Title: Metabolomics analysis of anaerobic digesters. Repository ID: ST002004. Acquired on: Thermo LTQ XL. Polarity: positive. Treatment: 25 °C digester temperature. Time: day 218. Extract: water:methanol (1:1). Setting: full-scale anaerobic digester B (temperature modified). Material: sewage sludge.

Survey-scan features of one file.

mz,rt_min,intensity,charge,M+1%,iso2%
158.984,19.99,8.1e3,-,-,-
118.086,20.00,2.7e4,-,-,-
223.005,20.00,7.6e3,-,-,-
144.981,20.03,3.4e4,-,-,-
114.091,20.03,1.5e4,-,-,-
325.069,20.03,1.1e4,-,-,-
81.044,20.03,9.1e3,-,-,-
101.071,20.05,5.9e4,-,-,-
286.118,20.05,2.9e4,-,-,-
146.094,20.05,1.9e4,-,-,-
286.106,20.05,1.2e4,-,-,-
83.060,20.06,9.1e3,-,-,-
164.122,20.08,1.0e4,-,-,-
65.019,20.08,7.6e3,-,-,-
378.321,20.08,7.4e3,-,-,-
164.124,20.09,7.4e3,-,-,-
105.042,20.11,1.8e4,-,-,-
146.099,20.11,1.0e4,-,-,-
344.167,20.12,9.7e3,-,-,-
118.086,20.14,2.9e4,-,-,-
567.327,20.14,1.1e4,-,-,-
131.162,20.14,9.0e3,-,-,-
109.076,20.14,8.8e3,-,-,-
96.921,20.15,1.2e4,-,-,-
391.284,20.15,9.8e3,-,-,-
74.096,20.17,1.1e5,-,-,-
81.987,20.17,3.6e4,-,-,-
200.019,20.17,8.2e3,-,-,-
420.280,20.17,7.9e3,-,-,-
294.929,20.18,7.6e3,-,-,-
261.130,20.20,9.0e3,-,-,-
112.895,20.21,2.3e4,-,-,-
382.028,20.21,1.1e4,-,-,-
480.279,20.21,8.2e3,-,-,-
218.996,20.23,1.1e4,-,-,-
98.975,20.23,9.1e3,-,-,-
289.113,20.26,7.4e3,-,-,-
164.106,20.29,5.1e4,-,-,-
104.992,20.29,2.2e4,-,-,-
77.071,20.29,1.6e4,-,-,-
164.100,20.29,1.3e4,-,-,-
79.990,20.29,9.3e3,-,-,-
59.059,20.30,3.4e4,-,-,-
104.107,20.30,9.4e3,-,-,-
158.984,20.30,8.1e3,-,-,-
158.986,20.32,1.0e4,-,-,-
372.347,20.32,9.1e3,-,-,-
206.992,20.33,1.2e4,-,-,-
141.005,20.33,9.0e3,-,-,-
213.934,20.33,7.8e3,-,-,-
146.094,20.35,1.4e4,-,-,-
358.367,20.35,1.1e4,-,-,-
151.096,20.35,1.1e4,-,-,-
81.044,20.35,8.6e3,-,-,-
243.287,20.35,8.3e3,-,-,-
114.091,20.38,1.6e4,-,-,-
96.921,20.38,1.1e4,-,-,-
64.015,20.41,4.1e5,-,-,-
165.109,20.41,2.4e5,1,4,-
112.896,20.41,2.0e4,-,-,-
289.113,20.41,1.0e4,-,-,-
218.033,20.42,4.1e4,-,-,-
83.060,20.42,9.8e3,-,-,-
164.079,20.45,1.0e4,-,-,-
146.095,20.47,9.0e3,-,-,-
118.085,20.48,1.5e4,-,-,-
81.987,20.51,2.9e4,-,-,-
268.097,20.54,2.3e4,-,-,-
326.066,20.54,1.2e4,-,-,-
117.113,20.54,8.2e3,-,-,-
66.148,20.54,7.9e3,-,-,-
96.921,20.56,1.1e4,-,-,-
61.047,20.56,1.0e4,-,-,-
199.180,20.56,8.4e3,-,-,-
372.347,20.57,1.4e4,-,-,-
114.091,20.60,1.9e4,-,-,-
325.069,20.60,9.0e3,-,-,-
146.093,20.62,1.8e4,-,-,-
104.992,20.62,1.3e4,-,-,-
163.968,20.63,2.6e4,-,-,-
164.100,20.63,1.7e4,-,-,-
325.073,20.63,1.5e4,-,-,-
240.999,20.63,1.1e4,-,-,-
165.109,20.65,2.6e5,-,-,-
286.120,20.65,1.8e4,-,-,-
302.305,20.65,1.2e4,-,-,-
354.941,20.65,9.8e3,-,-,-
98.975,20.65,7.8e3,-,-,-
164.106,20.66,7.3e4,-,-,-
164.140,20.66,1.5e4,-,-,-
163.132,20.68,8.3e3,-,-,-
330.336,20.69,8.6e3,-,-,-
165.109,20.71,2.8e5,-,-,-
105.042,20.71,1.3e4,-,-,-
242.087,20.72,1.4e4,-,-,-
218.996,20.72,7.8e3,-,-,-
207.159,20.75,7.5e3,-,-,-
117.113,20.77,1.5e4,-,-,-
267.172,20.77,8.3e3,-,-,-
256.973,20.78,8.6e3,-,-,-
165.109,20.80,2.7e5,-,-,-
208.990,20.80,1.0e4,-,-,-
406.202,20.80,1.0e4,-,-,-
212.086,20.80,8.4e3,-,-,-
286.119,20.81,2.5e4,-,-,-
199.180,20.81,1.1e4,-,-,-
338.967,20.81,9.9e3,-,-,-
167.110,20.81,9.6e3,-,-,-
151.096,20.81,9.0e3,-,-,-
183.047,20.83,9.5e3,-,-,-
217.049,20.83,9.0e3,-,-,-
164.107,20.84,8.8e4,-,-,-
286.108,20.84,2.2e4,-,-,-
104.992,20.84,2.1e4,-,-,-
286.106,20.84,2.0e4,-,-,-
165.107,20.84,1.6e4,-,-,-
123.093,20.84,9.8e3,-,-,-
98.975,20.86,1.2e4,-,-,-
81.044,20.86,8.7e3,-,-,-
411.321,20.87,9.1e3,-,-,-
356.352,20.87,8.7e3,-,-,-
114.892,20.87,8.3e3,-,-,-
306.264,20.89,1.1e4,-,-,-
164.121,20.89,1.1e4,-,-,-
178.125,20.90,2.4e4,-,-,-
325.072,20.90,1.4e4,-,-,-
241.049,20.93,1.0e4,-,-,-
98.919,20.93,7.7e3,-,-,-
164.103,20.96,3.0e4,-,-,-
164.140,20.98,9.6e3,-,-,-
114.091,20.99,1.5e4,-,-,-
59.047,20.99,8.8e3,-,-,-
81.987,21.01,2.9e4,-,-,-
286.106,21.01,1.6e4,-,-,-
268.103,21.01,1.6e4,-,-,-
124.094,21.02,1.9e4,-,-,-
326.067,21.02,1.3e4,-,-,-
64.015,21.04,3.9e5,1,2,-
268.097,21.04,2.5e4,-,-,-
325.072,21.04,1.3e4,-,-,-
96.922,21.04,1.3e4,-,-,-
193.143,21.04,7.8e3,-,-,-
118.086,21.05,2.4e4,-,-,-
391.284,21.05,1.1e4,-,-,-
384.082,21.07,9.7e3,-,-,-
207.159,21.08,8.9e3,-,-,-
480.279,21.08,7.8e3,-,-,-
138.938,21.11,1.1e4,-,-,-
98.975,21.11,7.9e3,-,-,-
165.109,21.13,2.6e5,-,-,-
181.028,21.13,1.8e5,-,-,-
164.106,21.13,6.7e4,-,-,-
163.968,21.13,2.5e4,-,-,-
117.113,21.13,1.8e4,-,-,-
164.124,21.13,1.1e4,-,-,-
158.986,21.13,7.7e3,-,-,-
118.086,21.14,2.6e4,-,-,-
164.120,21.14,1.3e4,-,-,-
206.991,21.14,1.2e4,-,-,-
151.096,21.14,1.1e4,-,-,-
399.998,21.14,7.5e3,-,-,-
114.091,21.16,1.3e4,-,-,-
104.992,21.17,1.7e4,-,-,-
105.042,21.19,1.8e4,-,-,-
193.143,21.19,9.6e3,-,-,-
80.993,21.19,9.0e3,-,-,-
243.287,21.19,8.8e3,-,-,-
120.966,21.20,1.9e4,-,-,-
183.047,21.20,8.6e3,-,-,-
166.113,21.25,1.7e4,-,-,-
150.094,21.25,1.1e4,-,-,-
164.106,21.26,7.6e4,-,-,-
164.140,21.26,1.4e4,-,-,-
104.992,21.26,9.1e3,-,-,-
105.042,21.28,1.2e4,-,-,-
164.118,21.29,1.7e4,-,-,-
289.113,21.29,9.5e3,-,-,-
165.109,21.32,2.9e5,-,-,-
286.107,21.32,1.9e4,-,-,-
164.140,21.32,1.7e4,-,-,-
155.154,21.32,8.1e3,-,-,-
372.347,21.35,9.8e3,-,-,-
64.015,21.37,4.2e5,-,-,-
406.202,21.37,1.2e4,-,-,-
104.107,21.37,1.1e4,-,-,-
167.964,21.37,8.6e3,-,-,-
118.086,21.38,4.3e4,-,-,-
286.107,21.38,1.9e4,-,-,-
415.324,21.38,9.8e3,-,-,-
325.073,21.40,1.4e4,-,-,-
112.895,21.41,2.1e4,-,-,-
286.121,21.43,1.6e4,-,-,-
411.321,21.43,9.6e3,-,-,-
208.990,21.44,8.8e3,-,-,-
164.124,21.44,8.6e3,-,-,-
166.106,21.46,1.9e5,-,-,-
170.128,21.46,2.3e4,-,-,-
286.108,21.46,1.9e4,-,-,-
164.079,21.46,1.8e4,-,-,-
382.028,21.46,1.1e4,-,-,-
